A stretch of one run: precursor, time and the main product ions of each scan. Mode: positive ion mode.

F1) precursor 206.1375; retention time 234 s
{"mzs": [86.069, 102.049, 140.989, 187.107, 188.127, 189.128, 206.135], "intensities": [4, 5, 7, 7, 14, 6, 100]}

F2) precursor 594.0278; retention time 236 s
{"mzs": [87.042, 89.059, 103.042, 111.073, 133.086, 146.092, 155.098, 164.100, 177.109, 211.111, 221.139, 243.152, 265.174, 298.161, 303.187, 309.182, 325.196, 342.200, 416.256, 532.336, 572.964, 592.359], "intensities": [17, 100, 27, 20, 80, 22, 58, 31, 63, 17, 57, 31, 40, 18, 17, 21, 17, 17, 17, 27, 19, 25]}

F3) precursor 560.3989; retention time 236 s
{"mzs": [95.084, 101.057, 103.075, 115.073, 133.080, 134.087, 140.095, 147.101, 161.115, 177.113, 191.126, 229.119, 229.232, 265.163, 307.215, 344.164, 351.053, 457.148, 467.045, 543.372, 558.377, 560.397], "intensities": [14, 13, 16, 11, 12, 13, 13, 11, 12, 28, 11, 12, 11, 15, 14, 15, 11, 11, 12, 34, 25, 100]}

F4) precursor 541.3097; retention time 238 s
{"mzs": [89.060, 117.088, 124.088, 133.087, 135.087, 166.088, 175.100, 177.116, 191.126, 193.046, 194.050, 210.114, 237.071, 282.101, 288.086, 498.514, 498.994, 521.549, 524.290, 532.798, 533.802, 535.774], "intensities": [20, 9, 11, 32, 10, 10, 13, 14, 13, 100, 19, 10, 53, 14, 9, 20, 9, 10, 14, 31, 19, 12]}

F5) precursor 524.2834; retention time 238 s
{"mzs": [88.930, 133.083, 160.012, 161.108, 164.104, 176.079, 177.110, 193.045, 194.053, 221.141, 237.074, 281.102, 282.096, 285.796, 306.152, 325.127, 347.201, 432.281, 441.071, 487.349, 502.232, 513.255], "intensities": [16, 68, 16, 14, 17, 16, 47, 100, 32, 16, 83, 29, 13, 13, 14, 27, 15, 13, 15, 15, 13, 16]}

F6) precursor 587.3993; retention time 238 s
{"mzs": [89.057, 103.074, 129.086, 131.067, 131.109, 133.087, 141.079, 168.105, 191.124, 221.147, 224.146, 228.141, 236.111, 263.171, 521.353, 531.731, 540.289, 554.799, 557.292, 570.064, 572.321, 584.287], "intensities": [100, 39, 41, 47, 34, 59, 36, 49, 83, 34, 34, 44, 49, 36, 37, 43, 48, 35, 33, 35, 33, 36]}

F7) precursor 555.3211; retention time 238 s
{"mzs": [89.055, 128.071, 129.086, 175.104, 177.109, 193.047, 194.038, 195.103, 221.136, 224.135, 229.146, 237.074, 283.173, 290.167, 295.060, 325.125, 365.144, 367.232, 391.722, 413.191, 517.222, 553.758], "intensities": [12, 10, 11, 12, 32, 100, 15, 11, 19, 14, 12, 35, 15, 11, 11, 10, 10, 12, 11, 12, 10, 10]}

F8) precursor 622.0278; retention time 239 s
{"mzs": [89.057, 126.049, 131.066, 133.081, 134.087, 139.070, 176.111, 177.121, 203.140, 221.131, 227.922, 248.023, 347.143, 347.178, 367.100, 415.971, 477.990, 548.327, 551.284, 565.235, 620.429, 622.029], "intensities": [7, 7, 6, 16, 6, 5, 8, 8, 5, 8, 9, 7, 5, 9, 6, 5, 6, 5, 6, 7, 7, 100]}

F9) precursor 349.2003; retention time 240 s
{"mzs": [159.082, 183.103, 187.113, 201.019, 209.130, 213.124, 223.087, 241.187, 242.159, 251.159, 257.191, 258.187, 269.195, 285.145, 288.209, 295.218, 315.191, 327.082, 331.186, 332.185, 333.181, 349.205], "intensities": [23, 29, 28, 27, 34, 30, 19, 36, 19, 22, 39, 25, 20, 24, 27, 19, 31, 23, 52, 29, 30, 100]}

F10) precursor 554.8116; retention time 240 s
{"mzs": [113.059, 129.071, 133.081, 177.108, 178.113, 193.048, 193.101, 199.125, 206.070, 206.131, 237.078, 265.156, 272.156, 283.172, 284.122, 298.947, 326.129, 388.180, 536.309, 552.303, 552.347, 552.409], "intensities": [22, 21, 74, 16, 16, 100, 16, 39, 19, 16, 39, 15, 21, 18, 22, 16, 17, 15, 16, 24, 15, 17]}

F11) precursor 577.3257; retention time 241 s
{"mzs": [89.056, 133.087, 175.111, 177.110, 180.074, 193.047, 194.086, 219.123, 237.043, 237.074, 238.080, 243.108, 265.175, 281.106, 284.125, 457.204, 501.224, 519.313, 554.303, 556.352, 574.401, 575.781], "intensities": [73, 86, 21, 36, 22, 100, 20, 44, 21, 53, 30, 20, 25, 40, 21, 23, 36, 31, 20, 26, 21, 24]}

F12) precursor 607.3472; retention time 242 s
{"mzs": [133.086, 158.090, 178.121, 193.047, 194.057, 196.089, 207.127, 237.072, 243.123, 325.102, 325.124, 347.692, 353.089, 390.749, 541.774, 545.319, 552.296, 563.810, 570.029, 598.826, 604.420, 607.347], "intensities": [19, 17, 15, 84, 16, 15, 17, 100, 16, 17, 19, 15, 15, 16, 18, 19, 14, 15, 21, 19, 20, 38]}

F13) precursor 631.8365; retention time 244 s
{"mzs": [102.067, 133.086, 133.113, 147.098, 149.019, 193.047, 219.068, 237.075, 238.071, 262.129, 278.185, 281.103, 282.975, 389.208, 390.272, 397.235, 526.780, 613.413, 621.853, 629.353, 629.861, 631.830], "intensities": [11, 32, 9, 10, 11, 100, 10, 91, 12, 12, 9, 14, 12, 10, 10, 12, 10, 12, 10, 9, 10, 33]}

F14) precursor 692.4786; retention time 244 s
{"mzs": [104.078, 133.078, 168.107, 177.112, 243.150, 249.185, 277.173, 317.693, 363.000, 369.160, 385.187, 385.272, 430.181, 529.312, 608.172, 625.838, 636.978, 664.813, 675.457, 688.696, 690.476, 692.478], "intensities": [26, 23, 24, 27, 29, 21, 33, 34, 24, 28, 26, 33, 28, 24, 33, 23, 23, 21, 32, 35, 30, 100]}

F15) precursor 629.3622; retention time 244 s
{"mzs": [89.059, 107.082, 133.081, 166.087, 175.113, 193.048, 194.046, 230.151, 237.074, 281.100, 282.141, 325.130, 327.195, 351.238, 405.714, 457.298, 503.342, 526.339, 557.992, 620.846, 621.341, 629.364], "intensities": [23, 11, 21, 9, 10, 100, 15, 10, 48, 24, 8, 14, 11, 9, 9, 12, 12, 10, 10, 19, 13, 25]}

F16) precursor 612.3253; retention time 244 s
{"mzs": [87.040, 103.076, 131.163, 133.082, 155.101, 179.107, 183.177, 193.047, 194.052, 237.073, 266.149, 266.172, 278.191, 281.098, 284.119, 289.051, 328.243, 346.200, 369.166, 512.770, 526.268, 609.324], "intensities": [32, 17, 16, 25, 15, 26, 17, 100, 15, 49, 16, 15, 34, 56, 17, 18, 15, 18, 18, 18, 21, 16]}

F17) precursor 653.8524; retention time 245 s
{"mzs": [133.083, 177.072, 177.111, 193.047, 194.056, 222.023, 228.152, 237.071, 277.189, 281.102, 296.176, 325.121, 342.075, 349.180, 469.693, 547.350, 645.341, 645.841, 651.383, 651.685, 651.876, 653.853], "intensities": [30, 9, 27, 100, 9, 9, 9, 63, 8, 15, 9, 16, 8, 11, 10, 10, 12, 9, 17, 10, 17, 12]}

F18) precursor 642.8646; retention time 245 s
{"mzs": [89.055, 127.031, 133.082, 168.107, 189.040, 193.051, 230.150, 237.070, 259.110, 278.187, 321.120, 322.193, 325.046, 332.176, 347.162, 493.348, 501.051, 610.816, 620.412, 636.318, 640.387, 641.302], "intensities": [25, 21, 26, 19, 24, 100, 21, 41, 17, 18, 18, 17, 25, 17, 16, 17, 16, 17, 24, 16, 33, 28]}

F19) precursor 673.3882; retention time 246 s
{"mzs": [87.041, 89.058, 133.084, 151.027, 177.111, 193.046, 194.054, 195.050, 208.095, 231.127, 237.074, 249.021, 266.165, 281.099, 325.129, 329.682, 391.208, 495.054, 537.310, 552.897, 621.316, 673.388], "intensities": [21, 37, 60, 19, 32, 89, 15, 18, 16, 15, 100, 16, 17, 37, 36, 23, 16, 18, 16, 19, 15, 66]}

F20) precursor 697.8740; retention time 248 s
{"mzs": [117.090, 133.083, 177.095, 193.046, 194.052, 206.137, 217.050, 221.138, 237.073, 281.104, 311.081, 379.156, 383.225, 414.230, 647.326, 678.342, 686.895, 687.384, 691.375, 695.409, 695.912, 697.870], "intensities": [56, 42, 22, 100, 32, 22, 22, 23, 86, 28, 24, 23, 29, 31, 22, 21, 24, 40, 25, 37, 81, 70]}

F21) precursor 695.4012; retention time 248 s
{"mzs": [103.036, 133.086, 172.116, 175.089, 177.108, 193.047, 193.084, 198.082, 210.123, 232.124, 237.075, 303.195, 307.173, 438.219, 453.930, 534.467, 662.242, 678.888, 686.894, 687.881, 689.366, 695.397], "intensities": [20, 22, 21, 19, 19, 100, 22, 23, 32, 19, 53, 23, 23, 28, 19, 32, 19, 27, 35, 30, 22, 60]}

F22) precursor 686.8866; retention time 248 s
{"mzs": [89.063, 121.066, 133.083, 178.118, 193.046, 195.059, 199.120, 233.138, 237.071, 238.083, 261.135, 325.128, 349.213, 353.217, 387.139, 413.183, 482.296, 558.124, 569.726, 650.137, 665.388, 684.430], "intensities": [100, 39, 42, 34, 73, 31, 36, 35, 65, 75, 43, 45, 38, 30, 42, 30, 30, 32, 43, 40, 30, 38]}

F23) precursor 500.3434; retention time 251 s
{"mzs": [87.043, 89.058, 101.061, 133.083, 147.100, 149.022, 163.062, 177.107, 193.047, 193.086, 221.136, 231.142, 238.067, 325.110, 343.822, 405.238, 458.194, 483.310, 484.324, 498.229, 498.366, 500.343], "intensities": [31, 45, 24, 100, 26, 77, 61, 32, 25, 28, 32, 26, 23, 33, 27, 28, 26, 71, 26, 29, 42, 44]}

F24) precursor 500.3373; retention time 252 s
{"mzs": [89.057, 97.027, 133.084, 134.086, 145.044, 146.096, 177.111, 189.111, 212.133, 233.114, 243.144, 299.101, 325.152, 328.180, 417.741, 435.235, 459.948, 483.313, 483.342, 484.314, 485.350, 500.341], "intensities": [25, 24, 100, 38, 36, 42, 29, 26, 22, 20, 27, 29, 23, 25, 21, 22, 23, 45, 29, 25, 20, 37]}

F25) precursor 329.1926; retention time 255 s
{"mzs": [131.071, 161.026, 161.142, 169.098, 200.877, 209.064, 212.118, 233.115, 234.913, 237.101, 238.131, 238.293, 241.138, 295.190, 311.166, 311.197, 327.244, 329.190], "intensities": [11, 5, 12, 12, 4, 9, 10, 7, 9, 6, 10, 4, 13, 7, 6, 11, 7, 100]}

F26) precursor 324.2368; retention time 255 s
{"mzs": [85.027, 86.004, 127.118, 129.087, 145.045, 163.057, 172.079, 198.132, 200.144, 204.079, 211.058, 248.165, 270.129, 285.279, 287.189, 289.155, 304.149, 305.206, 306.177, 306.214], "intensities": [25, 5, 21, 19, 23, 100, 10, 25, 20, 16, 21, 16, 10, 24, 5, 25, 9, 27, 30, 17]}

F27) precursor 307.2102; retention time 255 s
{"mzs": [85.027, 91.034, 97.026, 97.101, 127.036, 136.120, 145.043, 151.077, 161.131, 167.084, 177.056, 177.989, 182.947, 189.154, 248.091, 258.857, 259.107, 273.090, 289.176, 289.221, 291.196, 305.164], "intensities": [68, 27, 38, 30, 60, 45, 100, 35, 38, 29, 37, 26, 22, 24, 33, 27, 35, 45, 25, 38, 23, 31]}

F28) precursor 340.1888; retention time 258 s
{"mzs": [121.098, 125.101, 174.995, 239.171, 244.087, 246.140, 250.101, 253.155, 257.201, 278.193, 287.192, 292.990, 299.160, 300.160, 308.967, 317.173, 317.202, 318.148, 320.692, 321.211, 324.190, 340.187], "intensities": [10, 17, 12, 17, 15, 17, 13, 11, 13, 11, 8, 15, 100, 10, 11, 35, 11, 16, 15, 15, 8, 36]}

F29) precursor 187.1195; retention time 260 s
{"mzs": [105.069, 127.093, 141.978, 142.022, 143.089, 158.957, 163.110, 169.113, 181.125, 182.116, 187.118], "intensities": [8, 12, 8, 11, 13, 6, 7, 8, 19, 4, 100]}

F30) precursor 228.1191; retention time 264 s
{"mzs": [111.079, 119.076, 123.112, 129.069, 151.142, 175.124, 193.148, 228.117], "intensities": [13, 10, 8, 11, 11, 14, 13, 100]}

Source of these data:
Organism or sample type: Homo sapiens
Acquired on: maXis
Preparation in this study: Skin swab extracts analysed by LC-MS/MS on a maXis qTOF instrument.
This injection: material: skin swab extract
Data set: skin swabs
